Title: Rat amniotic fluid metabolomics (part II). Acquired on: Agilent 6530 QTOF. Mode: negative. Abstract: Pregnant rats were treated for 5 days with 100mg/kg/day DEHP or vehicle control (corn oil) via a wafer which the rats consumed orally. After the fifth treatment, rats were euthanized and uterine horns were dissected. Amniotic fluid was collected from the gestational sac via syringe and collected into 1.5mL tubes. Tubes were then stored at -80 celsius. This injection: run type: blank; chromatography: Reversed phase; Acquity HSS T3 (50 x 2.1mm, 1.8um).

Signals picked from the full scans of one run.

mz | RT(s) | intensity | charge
423.374 | 1385 | 3.0e3 | 1
545.421 | 1386 | 1.1e4 | 1
522.424 | 1386 | 6.2e3 | -
842.554 | 1386 | 4.9e3 | 1
647.357 | 1386 | 1.6e3 | -
297.277 | 1386 | 1.5e3 | -
595.330 | 1386 | 2.5e3 | -
579.355 | 1386 | 2.1e3 | 1
131.047 | 1386 | 1.7e3 | -
476.383 | 1387 | 4.8e3 | -
463.376 | 1387 | 3.3e3 | 1
531.382 | 1387 | 2.5e3 | 1
578.328 | 1387 | 2.0e3 | -
622.351 | 1387 | 1.9e3 | -
499.379 | 1387 | 5.1e3 | -
333.279 | 1388 | 4.2e3 | 1
747.431 | 1388 | 2.5e3 | -
173.926 | 1388 | 1.8e3 | -
699.413 | 1388 | 1.5e3 | -
690.415 | 1388 | 5.8e3 | -
439.378 | 1388 | 5.1e3 | 1
679.439 | 1388 | 5.0e3 | -
678.421 | 1388 | 4.8e3 | -
578.486 | 1388 | 4.3e3 | -
680.431 | 1388 | 3.1e3 | -
548.440 | 1388 | 1.9e3 | -
714.390 | 1389 | 2.2e3 | -
599.466 | 1389 | 2.0e3 | -
487.357 | 1389 | 1.7e3 | -
553.470 | 1389 | 1.6e3 | -
557.395 | 1389 | 1.5e3 | -
412.191 | 1389 | 8.9e3 | -
840.540 | 1389 | 2.3e3 | 1
456.219 | 1390 | 1.0e4 | 1
411.139 | 1390 | 6.5e3 | -
409.138 | 1390 | 5.5e3 | 1
470.198 | 1390 | 2.8e3 | -
101.024 | 1390 | 2.6e3 | -
917.704 | 1390 | 2.3e3 | 1
935.688 | 1390 | 2.0e3 | -
428.188 | 1390 | 1.1e4 | 1
446.104 | 1390 | 9.7e3 | -
889.755 | 1390 | 8.9e3 | 1
191.861 | 1390 | 8.8e3 | -
193.857 | 1390 | 8.0e3 | -
907.727 | 1390 | 7.4e3 | 1
446.186 | 1390 | 6.9e3 | 1
957.742 | 1390 | 5.3e3 | 1
418.160 | 1390 | 5.3e3 | -
136.892 | 1390 | 4.6e3 | 1
153.869 | 1390 | 3.8e3 | -
145.926 | 1390 | 3.6e3 | -
460.170 | 1390 | 3.5e3 | -
895.770 | 1390 | 3.3e3 | 1
448.103 | 1390 | 3.2e3 | -
688.446 | 1390 | 3.1e3 | -
195.853 | 1390 | 2.7e3 | -
709.458 | 1390 | 2.5e3 | 1
648.466 | 1390 | 2.5e3 | 1
381.255 | 1390 | 2.4e3 | -
708.456 | 1390 | 2.4e3 | -
420.158 | 1390 | 2.3e3 | -
450.183 | 1390 | 2.2e3 | -
215.032 | 1390 | 2.1e3 | -
497.400 | 1390 | 1.8e3 | -
462.169 | 1390 | 1.8e3 | -
471.197 | 1390 | 1.8e3 | -
963.748 | 1390 | 1.7e3 | -
201.888 | 1390 | 1.5e3 | -
666.454 | 1391 | 9.8e3 | 1
657.500 | 1391 | 8.8e3 | 1
447.359 | 1391 | 8.5e3 | 1
419.239 | 1391 | 7.0e3 | 1
669.460 | 1391 | 5.6e3 | 1
659.436 | 1391 | 4.5e3 | 1
719.475 | 1391 | 4.4e3 | 1
400.175 | 1391 | 4.2e3 | 1
413.135 | 1391 | 4.1e3 | -
381.196 | 1391 | 4.0e3 | -
293.179 | 1391 | 3.8e3 | 1
437.198 | 1391 | 2.8e3 | -
155.865 | 1391 | 2.4e3 | -
379.260 | 1391 | 2.2e3 | -
438.192 | 1391 | 1.9e3 | -
725.485 | 1391 | 1.9e3 | -
471.191 | 1391 | 1.8e3 | -
663.429 | 1391 | 1.7e3 | 1
641.458 | 1391 | 1.7e3 | -
932.744 | 1391 | 1.7e3 | -
933.735 | 1391 | 1.6e3 | -
398.215 | 1391 | 2.4e3 | -
479.379 | 1391 | 1.7e3 | -
481.211 | 1392 | 4.4e3 | 1
834.550 | 1392 | 4.2e3 | 1
433.312 | 1392 | 2.0e3 | -
397.332 | 1392 | 7.5e3 | 1
431.194 | 1392 | 6.1e3 | 1
423.383 | 1393 | 2.7e3 | -
808.526 | 1393 | 6.8e3 | 1
615.202 | 1393 | 6.7e3 | 1
886.546 | 1393 | 4.9e3 | 1
577.375 | 1393 | 4.4e3 | 1
603.223 | 1393 | 2.9e3 | 1
146.925 | 1393 | 1.6e3 | -
327.137 | 1393 | 1.6e3 | -
904.508 | 1393 | 1.5e3 | -
297.125 | 1394 | 5.2e3 | -
605.241 | 1394 | 3.6e3 | 1
665.255 | 1394 | 2.5e3 | 1
253.134 | 1394 | 2.3e3 | -
599.290 | 1394 | 2.2e3 | 1
579.224 | 1394 | 1.6e3 | 1
389.173 | 1394 | 1.6e3 | -
948.511 | 1394 | 1.6e3 | -
611.251 | 1394 | 1.6e3 | 1
372.303 | 1394 | 5.8e3 | 1
134.891 | 1395 | 5.7e3 | -
345.255 | 1395 | 4.3e3 | 1
438.207 | 1395 | 3.1e3 | -
428.183 | 1395 | 2.8e3 | -
410.204 | 1395 | 1.5e3 | -
359.295 | 1395 | 6.2e3 | 1
377.267 | 1395 | 4.7e3 | 1
457.212 | 1395 | 4.3e3 | 1
482.234 | 1395 | 4.0e3 | 1
321.221 | 1395 | 2.7e3 | 1
447.183 | 1395 | 2.2e3 | -
507.227 | 1395 | 1.8e3 | -
449.183 | 1395 | 1.7e3 | -
463.372 | 1395 | 1.6e3 | -
691.503 | 1396 | 1.1e4 | 1
477.394 | 1396 | 6.6e3 | 1
453.394 | 1396 | 6.1e3 | 1
523.432 | 1396 | 4.1e3 | 1
934.541 | 1396 | 2.2e3 | 1
778.503 | 1396 | 2.1e3 | -
681.470 | 1396 | 2.0e3 | -
759.489 | 1396 | 1.5e3 | -
411.384 | 1396 | 6.2e3 | 1
515.408 | 1396 | 4.1e3 | 1
856.529 | 1396 | 2.8e3 | 1
379.275 | 1396 | 2.6e3 | -
621.502 | 1396 | 2.0e3 | 1
589.455 | 1396 | 1.7e3 | -
567.457 | 1396 | 1.5e3 | -
832.530 | 1397 | 3.8e3 | -
910.545 | 1397 | 3.4e3 | -
834.537 | 1397 | 3.1e3 | 1
527.410 | 1397 | 1.6e3 | -
483.330 | 1397 | 1.5e3 | -
435.348 | 1398 | 6.6e3 | -
623.426 | 1398 | 3.2e3 | -
624.424 | 1398 | 2.5e3 | -
858.545 | 1398 | 3.3e3 | 1
173.929 | 1399 | 5.0e3 | -
163.898 | 1399 | 4.3e3 | -
567.463 | 1399 | 2.8e3 | 1
912.558 | 1399 | 2.0e3 | -
165.896 | 1399 | 1.7e3 | -
555.463 | 1400 | 6.1e3 | 1
119.908 | 1400 | 3.6e3 | -
425.399 | 1400 | 3.3e3 | 1
690.415 | 1400 | 2.7e3 | -
676.408 | 1400 | 2.3e3 | -
700.406 | 1400 | 1.8e3 | 1
461.372 | 1400 | 1.5e3 | -
911.549 | 1400 | 1.9e3 | -
936.557 | 1400 | 1.7e3 | 1
707.487 | 1401 | 3.4e3 | 1
785.505 | 1401 | 2.8e3 | 1
102.940 | 1401 | 2.3e3 | -
659.390 | 1401 | 3.3e3 | 1
860.558 | 1401 | 1.9e3 | -
878.585 | 1402 | 7.2e3 | 1
832.552 | 1402 | 3.6e3 | -
665.444 | 1402 | 1.9e3 | 1
946.573 | 1402 | 1.5e3 | 1
297.280 | 1402 | 9.8e3 | 1
335.295 | 1402 | 6.5e3 | 1
763.555 | 1402 | 3.6e3 | 1
549.452 | 1403 | 1.1e4 | 1
579.497 | 1403 | 5.1e3 | 1
411.348 | 1403 | 2.6e3 | -
565.448 | 1403 | 2.3e3 | 1
385.310 | 1403 | 2.3e3 | -
762.508 | 1403 | 2.1e3 | -
623.501 | 1403 | 1.6e3 | -
256.236 | 1403 | 1.7e3 | -
826.558 | 1403 | 1.6e3 | 1
551.462 | 1404 | 4.4e3 | 1
479.409 | 1404 | 3.1e3 | 1
677.403 | 1404 | 1.9e3 | -
248.961 | 1404 | 1.9e3 | -
583.377 | 1404 | 1.1e4 | 1
529.426 | 1404 | 6.6e3 | -
832.530 | 1404 | 2.9e3 | -
279.232 | 1404 | 2.5e3 | 1
702.418 | 1404 | 2.2e3 | 1
321.222 | 1405 | 1.7e3 | -
310.930 | 1405 | 1.7e3 | -
